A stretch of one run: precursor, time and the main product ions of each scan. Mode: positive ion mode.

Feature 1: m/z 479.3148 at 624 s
97.0637   51, 166.0939   74, 197.1045   44, 227.1944   47, 232.7694   53, 294.0524   56, 300.9661   51, 304.8079   44, 311.1338   100, 396.9747   40, 437.0153   63

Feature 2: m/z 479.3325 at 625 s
98.9814   100, 141.9568   41, 208.9339   65, 217.9445   43, 240.9654   23, 268.1775   35, 308.9706   41, 338.9588   28, 382.9666   25, 425.1118   48, 436.9845   36, 438.9969   25, 461.2476   25, 461.4010   23, 476.2061   39

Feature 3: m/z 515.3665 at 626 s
120.9843   44, 124.9420   44, 134.9851   54, 215.0675   58, 275.1530   48, 326.8282   73, 333.1541   52, 343.8261   48, 371.1522   71, 412.2723   46, 425.7230   75, 451.9238   48, 472.1525   100, 495.2428   50, 512.3124   48, 513.3478   52, 513.3801   83, 513.5044   81

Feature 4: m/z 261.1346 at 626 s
133.9730   85, 161.0977   68, 184.9987   100, 200.2283   56, 243.1992   68, 259.1033   47

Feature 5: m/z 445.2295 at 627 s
90.9759   14, 110.9067   17, 163.1171   16, 205.1284   14, 208.0627   23, 244.0721   17, 253.1021   17, 283.1518   13, 341.1780   12, 357.0270   16, 368.3448   16, 399.2445   28, 400.2178   12, 428.9948   11, 443.2519   11, 443.2983   59, 443.3364   100

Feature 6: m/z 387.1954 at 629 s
95.0820   4, 133.0853   6, 133.9744   3, 149.0480   3, 161.0774   4, 219.0141   4, 242.1618   4, 260.9547   3, 265.1631   4, 304.9837   6, 317.1660   5, 339.3484   7, 341.1923   15, 370.2106   4, 385.2103   7, 385.2609   13, 385.3717   5, 387.2001   100

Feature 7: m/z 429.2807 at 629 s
207.1108   4, 243.0585   4, 259.0934   6, 262.9496   6, 383.9846   4, 426.2911   4, 427.1966   4, 427.3046   100, 429.2841   41

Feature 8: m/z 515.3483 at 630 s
137.0936   7, 169.0161   5, 256.2635   5, 349.2138   5, 374.2327   5, 424.0833   6, 431.0091   5, 435.3674   7, 437.1408   5, 455.3357   6, 459.3443   5, 467.3649   5, 470.3203   11, 471.3232   5, 479.3236   4, 513.3699   5, 515.3541   100

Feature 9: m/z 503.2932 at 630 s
118.9709   28, 156.9958   25, 293.1355   25, 353.7128   27, 371.2545   22, 399.2369   69, 437.1908   18, 445.3123   26, 457.2808   83, 458.2765   48, 459.2924   23, 500.4435   41, 501.3139   55, 501.3423   51, 501.3848   100, 501.5563   26

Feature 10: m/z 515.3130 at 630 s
110.8690   55, 202.0194   70, 220.0786   58, 226.9473   100, 265.1567   73, 319.7940   61, 427.2604   52, 466.3450   58, 471.2806   85, 472.9625   82, 474.9746   67, 495.0282   55, 495.4330   61, 495.8398   73, 512.3688   64, 512.5243   55, 513.3868   58

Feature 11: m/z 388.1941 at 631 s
134.0904   20, 168.0708   19, 227.1746   27, 283.1479   19, 283.3323   26, 341.1997   100, 342.1853   14, 347.9798   17, 386.2566   26

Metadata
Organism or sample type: Homo sapiens
Mass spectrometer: maXis impact HD
Sample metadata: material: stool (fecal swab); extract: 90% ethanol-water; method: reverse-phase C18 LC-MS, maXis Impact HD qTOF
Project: American Gut Phase 1 - Metabolomics
Keywords: human, stool, fecal, metabolome
